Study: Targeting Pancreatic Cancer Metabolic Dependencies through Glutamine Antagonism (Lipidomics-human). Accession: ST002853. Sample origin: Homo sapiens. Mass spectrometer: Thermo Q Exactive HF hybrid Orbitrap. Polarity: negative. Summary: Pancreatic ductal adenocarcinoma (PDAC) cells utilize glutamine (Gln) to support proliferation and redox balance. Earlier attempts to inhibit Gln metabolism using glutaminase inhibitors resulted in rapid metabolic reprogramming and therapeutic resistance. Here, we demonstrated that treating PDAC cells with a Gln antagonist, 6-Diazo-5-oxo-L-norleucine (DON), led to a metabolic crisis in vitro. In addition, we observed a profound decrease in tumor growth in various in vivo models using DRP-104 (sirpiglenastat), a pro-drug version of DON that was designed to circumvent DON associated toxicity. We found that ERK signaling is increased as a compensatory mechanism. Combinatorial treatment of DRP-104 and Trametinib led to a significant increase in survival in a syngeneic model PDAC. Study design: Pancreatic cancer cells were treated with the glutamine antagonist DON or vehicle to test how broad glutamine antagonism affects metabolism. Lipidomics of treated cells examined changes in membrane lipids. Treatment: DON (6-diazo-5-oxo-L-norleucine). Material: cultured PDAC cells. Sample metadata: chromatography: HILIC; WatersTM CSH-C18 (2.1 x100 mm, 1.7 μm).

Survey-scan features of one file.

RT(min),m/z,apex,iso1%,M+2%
4.96,121.0285,2.0e4,-,-
4.99,136.0504,7.2e4,-,-
4.99,106.0200,6.4e4,-,-
4.99,150.0659,4.8e4,-,-
4.99,94.9625,4.0e4,-,-
5.03,87.0439,2.3e4,-,-
5.05,94.9957,3.0e4,-,-
5.08,199.0757,3.3e4,-,-
5.12,137.0342,2.0e4,-,-
5.15,156.9423,5.9e4,-,-
5.15,85.0283,2.6e4,-,-
5.15,121.5180,2.0e4,-,-
5.17,114.9354,7.6e4,-,-
5.17,228.9309,6.0e4,-,-
5.17,107.9327,4.4e4,-,-
5.17,150.0548,3.8e4,-,-
5.17,77.7460,2.1e4,-,-
5.19,162.9592,9.8e4,-,-
5.19,191.0818,3.1e4,-,-
5.21,134.0187,2.5e4,-,-
5.21,133.9633,2.4e4,-,-
5.23,233.0594,1.1e5,-,-
5.26,114.9350,7.6e4,-,-
5.26,125.8987,4.0e4,-,-
5.28,121.5168,2.8e4,-,-
5.28,121.4723,2.4e4,-,-
5.28,77.7448,2.0e4,-,-
5.33,121.4737,2.2e4,-,-
5.35,157.0511,5.1e4,-,-
5.35,136.0502,4.9e4,-,-
5.35,90.0085,4.7e4,-,-
5.35,106.0206,4.5e4,-,-
5.35,198.0776,2.9e4,-,-
5.35,175.0619,2.8e4,-,-
5.35,134.0352,2.2e4,-,-
5.35,107.0155,2.2e4,-,-
5.37,165.9771,7.5e4,-,-
5.37,171.0667,6.6e4,9,-
5.37,157.0506,5.6e4,-,-
5.37,150.0657,3.0e4,-,-
5.37,159.0669,3.0e4,-,-
5.37,121.4697,2.4e4,-,-
5.37,172.0619,2.4e4,-,-
5.37,77.7666,2.1e4,-,-
5.39,94.9961,4.7e4,-,-
5.39,159.0661,3.8e4,-,-
5.39,110.0349,2.9e4,-,-
5.39,189.0776,2.6e4,-,-
5.39,173.0818,2.1e4,-,-
5.42,121.5150,3.0e4,-,-
5.42,121.4717,2.8e4,-,-
5.42,148.0509,2.8e4,-,-
5.42,77.7668,2.7e4,-,-
5.42,121.4941,2.2e4,-,-
5.44,204.0654,3.2e4,-,-
5.46,206.0096,6.5e4,-,-
5.46,79.9557,5.5e4,-,-
5.46,167.0168,3.5e4,-,-
5.46,77.7452,2.8e4,-,-
5.46,417.9591,2.2e4,-,-
5.49,355.0241,1.2e5,-,-
5.49,250.9946,1.1e5,-,-
5.49,339.9820,5.9e4,8,13
5.49,121.5174,3.4e4,-,-
5.49,157.1224,3.2e4,-,-
5.49,79.9563,3.1e4,-,-
5.49,150.0664,2.6e4,-,-
5.49,121.4955,2.3e4,-,-
5.49,77.7681,2.1e4,-,-
5.49,420.1252,2.1e4,32,-
5.49,91.0365,2.0e4,-,-
5.51,121.4727,3.3e4,-,-
5.51,311.9737,2.8e4,-,-
5.51,194.9046,2.6e4,-,-
5.51,77.7452,2.6e4,-,-
5.51,167.0153,2.5e4,-,-
5.51,198.9535,2.2e4,-,-
5.51,77.7459,2.0e4,-,-
5.51,202.0910,2.0e4,-,-
5.58,121.4735,2.4e4,-,-
5.58,115.0388,2.3e4,-,-
5.58,121.5181,2.3e4,-,-
5.67,94.9629,5.0e4,-,-
5.67,122.9663,4.3e4,-,-
5.67,199.0756,3.4e4,-,-
5.67,171.0669,3.1e4,-,-
5.67,128.9403,2.1e4,-,-
5.69,136.0508,2.0e4,-,-
5.73,165.9789,4.4e4,-,-
5.73,220.0389,3.1e4,-,-
5.73,134.0733,2.4e4,-,-
5.73,121.5146,2.2e4,-,-
5.76,134.0187,6.4e4,-,-
5.78,106.0597,5.0e4,-,-
5.78,118.0399,4.2e4,-,-
5.78,136.0180,3.6e4,-,-
5.78,186.0778,3.2e4,-,-
5.78,107.0550,2.6e4,-,-
5.78,134.0355,2.2e4,-,-
5.78,135.0436,2.2e4,-,-
5.80,288.0706,9.1e4,8,-
5.80,107.9331,2.9e4,-,-
5.82,114.9350,9.1e4,-,-
5.82,100.9842,3.5e4,-,-
5.82,328.0629,2.9e4,-,-
5.85,87.0075,3.5e4,-,-
5.85,266.0888,2.8e4,-,-
5.85,194.9051,2.7e4,-,-
5.85,134.8644,2.5e4,-,-
5.85,77.7673,2.4e4,-,-
5.85,77.7445,2.4e4,-,-
5.85,399.1078,2.2e4,-,-
5.85,91.0366,2.0e4,-,-
5.87,329.0841,4.0e4,-,-
5.87,107.0432,2.8e4,-,-
5.87,135.0428,2.4e4,-,-
5.89,163.0613,4.0e4,-,-
5.89,159.0670,2.0e4,-,-
5.93,136.0182,8.0e4,-,-
5.93,134.0175,7.1e4,-,-
5.93,302.0654,3.6e4,-,-
5.96,94.9957,4.5e4,-,-
5.96,170.9960,3.9e4,-,-
5.96,218.0437,2.5e4,-,-
5.96,121.5151,2.3e4,-,-
5.98,134.0741,6.1e4,-,-
5.98,125.8987,5.5e4,-,-
6.00,106.0198,3.6e4,-,-
6.02,79.9562,2.7e4,-,-
6.02,121.5138,2.3e4,-,-
6.04,116.9333,5.3e4,-,-
6.04,73.0283,1.9e4,-,-
6.06,429.0714,5.7e4,27,-
6.09,170.9959,3.4e4,-,-
6.09,240.0843,2.3e4,-,-
6.09,121.0283,2.2e4,-,-
6.09,121.5150,2.1e4,-,-
6.13,145.0506,1.0e5,-,-
6.13,131.0351,9.4e4,-,-
6.13,79.9562,5.9e4,-,-
6.13,163.0618,4.6e4,-,-
6.13,107.0430,4.4e4,-,-
6.13,133.0506,4.3e4,-,-
6.13,218.0458,2.7e4,-,-
6.13,107.0155,2.3e4,-,-
6.13,150.0667,2.1e4,-,-
6.13,77.7441,1.9e4,-,-
6.15,88.0391,5.0e4,-,-
6.15,110.0349,2.1e4,-,-
6.18,108.0554,1.0e5,-,-
6.18,94.9962,5.8e4,-,-
6.18,125.8987,5.3e4,-,-
6.18,157.1227,2.4e4,-,-
6.18,121.4713,2.2e4,-,-
6.24,94.9626,5.8e4,-,-
6.24,106.0200,3.1e4,-,-
6.24,123.9808,2.9e4,-,-
6.26,124.9996,4.7e4,-,-
6.26,174.9533,2.1e4,-,-
6.35,130.0497,6.2e4,-,-
6.35,198.9535,2.1e4,-,-
6.40,190.0715,6.1e4,7,-
6.40,121.5174,2.1e4,-,-
6.40,181.0065,2.1e4,-,-
6.43,114.9350,8.1e4,-,-
6.43,157.1221,3.3e4,-,-
6.43,135.0437,2.6e4,-,-
6.45,222.9139,5.8e4,-,-
6.47,93.0000,5.1e4,-,-
6.47,262.9066,3.3e4,-,-
6.50,174.9538,2.8e4,-,-
6.50,121.4706,2.3e4,-,-
6.54,94.9628,6.1e4,-,-
6.54,173.9567,6.0e4,11,-
6.57,298.1052,4.6e4,12,-
6.57,94.9957,4.5e4,-,-
6.59,401.0766,1.0e5,20,-
6.59,107.9328,5.9e4,-,-
6.59,125.8987,5.4e4,-,-
6.59,131.0353,2.7e4,-,-
6.59,172.9165,2.2e4,-,-
6.59,121.4694,2.2e4,-,-
6.61,178.0173,3.0e4,-,-
6.66,265.0435,3.5e4,-,-
6.73,114.9349,1.0e5,-,-
6.73,279.0382,1.0e5,-,-
6.73,121.4702,2.9e4,-,-
6.75,94.9624,6.8e4,-,-
6.75,110.9974,2.7e4,-,-
6.75,76.9565,2.3e4,-,-
6.75,281.0349,2.0e4,-,-
6.77,265.0819,5.5e4,14,-
6.77,328.0440,2.1e4,-,-
6.80,114.9350,7.0e4,-,-
6.82,118.9169,8.4e4,-,-
6.82,418.1671,3.4e4,-,-
6.82,131.0348,3.3e4,-,-
6.82,121.4671,3.2e4,-,-
6.82,77.7647,2.9e4,-,-
6.82,121.4898,2.2e4,-,-
6.82,121.5346,1.9e4,-,-
6.85,204.0633,9.8e4,8,-
6.85,120.0442,6.0e4,-,-
6.85,121.5121,3.1e4,-,-
6.85,77.7429,3.1e4,-,-
6.85,238.1267,2.4e4,-,-
6.85,310.0276,2.2e4,-,-
6.85,77.7761,2.0e4,-,-
6.87,194.9051,7.7e4,-,-
6.87,169.0974,6.7e4,-,-
6.87,205.0279,4.8e4,-,-
6.87,76.9809,2.4e4,-,-
6.87,167.0565,2.2e4,-,-
6.87,243.9947,1.9e4,-,-
6.89,360.0703,1.2e5,-,-
6.89,348.0628,4.1e4,-,-
6.89,121.4688,3.9e4,-,-
6.89,121.5135,3.9e4,-,-
6.89,77.7651,2.9e4,-,-
6.89,199.0363,2.9e4,-,-
6.89,77.7419,2.5e4,-,-
6.89,485.9565,2.1e4,-,-
6.89,157.0513,2.1e4,-,-
6.89,77.7317,2.1e4,-,-
6.89,121.4905,2.0e4,-,-
6.89,121.4470,1.9e4,-,-
6.91,361.1586,6.2e4,-,-
6.91,174.0559,5.2e4,-,-
6.91,249.0484,4.8e4,-,-
6.91,156.0743,4.1e4,-,-
6.91,238.0387,4.0e4,-,-
6.91,171.0661,3.7e4,-,-
6.91,258.9202,3.3e4,-,-
6.91,163.0622,3.1e4,-,-
6.91,199.0755,2.6e4,-,-
6.91,136.0503,2.4e4,-,-
6.91,186.0774,2.4e4,-,-
6.91,77.7436,2.2e4,-,-
6.91,130.0396,2.1e4,-,-
6.91,127.0504,2.0e4,-,-
6.94,132.0553,1.1e5,-,-
6.94,109.0394,9.4e4,-,-
6.94,94.9958,7.7e4,-,-
6.94,145.0510,7.6e4,-,-
6.94,121.0506,6.1e4,-,-
6.94,91.0287,6.1e4,-,-
6.94,121.4675,3.3e4,-,-
6.94,122.0347,3.2e4,-,-
6.94,133.0505,3.1e4,-,-
6.94,106.0594,3.1e4,-,-
6.94,77.7657,3.0e4,-,-
6.94,106.0198,2.9e4,-,-
6.94,171.0670,2.6e4,-,-
6.94,120.0555,2.6e4,-,-
6.94,90.0084,2.5e4,-,-
6.94,157.0501,2.5e4,-,-
6.94,121.5111,2.5e4,-,-
6.94,118.0395,2.2e4,-,-
6.94,150.0665,2.0e4,-,-
6.94,189.0767,2.0e4,-,-
6.96,89.0382,5.9e4,-,-
6.96,107.0433,2.6e4,-,-
6.96,94.9913,2.1e4,-,-
6.96,148.0473,2.0e4,-,-
6.98,174.0570,4.1e4,-,-
6.98,132.8668,2.5e4,-,-
6.98,121.4907,2.5e4,-,-
6.98,77.7429,2.3e4,-,-
6.98,111.0073,2.1e4,-,-
7.00,185.0808,2.1e4,-,-
7.02,94.9629,7.6e4,-,-
7.02,125.8986,6.1e4,-,-
7.02,121.4696,2.6e4,-,-
7.02,77.7661,2.1e4,-,-
7.04,146.0450,3.1e4,-,-
7.04,172.9155,2.3e4,-,-
7.08,162.9593,4.8e4,-,-
7.08,89.0084,4.4e4,-,-
7.08,146.0444,3.3e4,-,-
7.08,155.9454,2.2e4,-,-
7.08,292.8904,2.0e4,-,-
7.08,134.9714,1.9e4,-,-
7.10,170.9961,7.1e4,-,-
7.10,89.0386,4.2e4,-,-
7.10,174.9539,3.9e4,-,-
7.10,91.0386,2.3e4,-,-
7.10,76.9569,2.2e4,-,-
7.10,155.9463,2.1e4,-,-
7.13,114.9350,8.3e4,-,-
7.13,94.9963,7.4e4,-,-
7.13,173.9567,6.7e4,-,-
7.13,169.0976,3.3e4,-,-
7.13,121.5115,2.2e4,-,-
7.13,76.9811,2.2e4,-,-
7.15,96.9761,8.5e4,-,-
7.15,222.9139,4.8e4,-,-
7.17,156.9423,1.2e5,-,-
7.17,94.9957,5.8e4,-,-
7.17,194.9390,2.6e4,-,-
7.17,106.0197,2.0e4,-,-
7.19,162.9592,6.6e4,-,-
7.19,228.9308,3.9e4,-,-
7.19,188.9385,3.3e4,-,-
7.19,262.9064,2.3e4,-,-
7.19,317.1472,2.0e4,-,-
7.22,118.9169,6.9e4,-,-
7.22,130.0588,3.5e4,-,-
7.22,121.4681,2.2e4,-,-
7.24,283.1630,3.7e4,-,-
7.24,81.0446,2.6e4,-,-
7.26,215.0640,7.0e4,6,-
7.31,94.9624,6.7e4,-,-
7.31,146.9323,5.7e4,-,-
7.31,121.5139,2.3e4,-,-
7.31,197.8509,2.1e4,-,-
7.33,146.9977,5.1e4,-,-
7.33,121.4684,2.6e4,-,-
7.33,106.0201,2.5e4,-,-
7.33,133.0505,2.0e4,-,-
7.35,125.8988,3.6e4,-,-
7.35,77.7430,2.6e4,-,-
7.35,100.9846,2.4e4,-,-
7.35,163.0608,2.2e4,-,-
7.35,157.0512,2.0e4,-,-
7.38,145.0503,5.3e4,-,-
7.38,82.0398,4.4e4,-,-
7.38,121.5127,3.7e4,-,-
7.38,121.4694,3.5e4,-,-
7.38,131.0345,3.4e4,-,-
7.38,106.0593,3.3e4,-,-
7.38,107.0428,2.3e4,-,-
7.38,121.4911,2.3e4,-,-
7.38,77.7765,2.1e4,-,-
7.40,130.1120,1.2e5,7,-
7.40,77.7654,3.5e4,-,-
7.40,136.1004,2.3e4,-,-
7.40,77.7423,2.2e4,-,-
7.40,485.9614,1.9e4,-,-
7.42,128.0076,7.5e4,-,-
7.42,339.9262,6.6e4,12,18
7.42,420.1220,5.0e4,24,-
7.42,137.0740,4.2e4,-,-
7.42,231.9425,3.9e4,-,-
7.42,180.9406,3.7e4,-,-
7.42,320.0836,3.0e4,-,-
7.42,336.8972,2.9e4,35,-
7.42,273.0752,2.7e4,-,-
7.42,121.4922,2.6e4,-,-
7.44,128.0600,1.0e5,-,-
7.44,438.1326,7.4e4,-,-
7.44,161.9127,6.9e4,-,-
7.44,77.7664,3.9e4,-,-
7.44,77.7433,2.8e4,-,-
7.44,401.8973,2.3e4,-,-
7.44,317.9910,2.3e4,-,-
7.44,77.7775,2.3e4,-,-
7.44,316.9199,2.2e4,-,-
7.46,128.0605,1.2e5,-,-
7.46,121.4707,4.4e4,-,-
7.46,137.1321,4.2e4,-,-
7.46,121.5146,3.8e4,-,-
7.46,136.0995,3.3e4,-,-
7.46,77.7439,3.1e4,-,-
7.46,137.0750,2.5e4,-,-
7.46,148.9685,2.5e4,-,-
7.46,121.5369,2.3e4,-,-
7.48,77.7445,3.0e4,-,-
7.48,77.7791,2.1e4,-,-
7.48,148.9694,2.1e4,-,-
7.50,146.9331,9.1e4,-,-
7.50,150.9194,4.1e4,-,-
7.50,77.7675,3.4e4,-,-
7.50,157.1221,2.7e4,-,-
7.50,291.9726,2.3e4,-,-
7.50,77.7786,2.0e4,-,-
7.53,235.9526,7.4e4,-,-
7.53,121.5155,3.5e4,-,-
7.53,125.8990,3.5e4,-,-
7.53,121.4714,3.3e4,-,-
7.53,121.4937,2.6e4,-,-
7.53,77.7329,2.0e4,-,-
7.53,77.7783,1.9e4,-,-
7.55,94.9959,7.3e4,-,-
7.55,313.9300,5.9e4,-,-
7.55,234.9937,3.2e4,-,-
7.55,77.7670,2.9e4,-,-
7.55,77.7335,2.0e4,-,-
7.55,227.9597,1.9e4,-,-
7.57,150.9203,2.0e4,-,-
7.57,91.0364,1.9e4,-,-
7.59,114.9349,7.0e4,-,-
7.59,77.7683,2.4e4,-,-
7.61,190.0087,3.2e4,-,-
7.61,183.9914,3.1e4,-,-
7.63,190.0091,4.8e4,-,-
7.63,121.5143,2.9e4,-,-
7.63,121.4698,2.8e4,-,-
7.63,146.9976,2.7e4,-,-
7.63,279.0590,2.7e4,-,-
7.63,94.9913,2.1e4,-,-
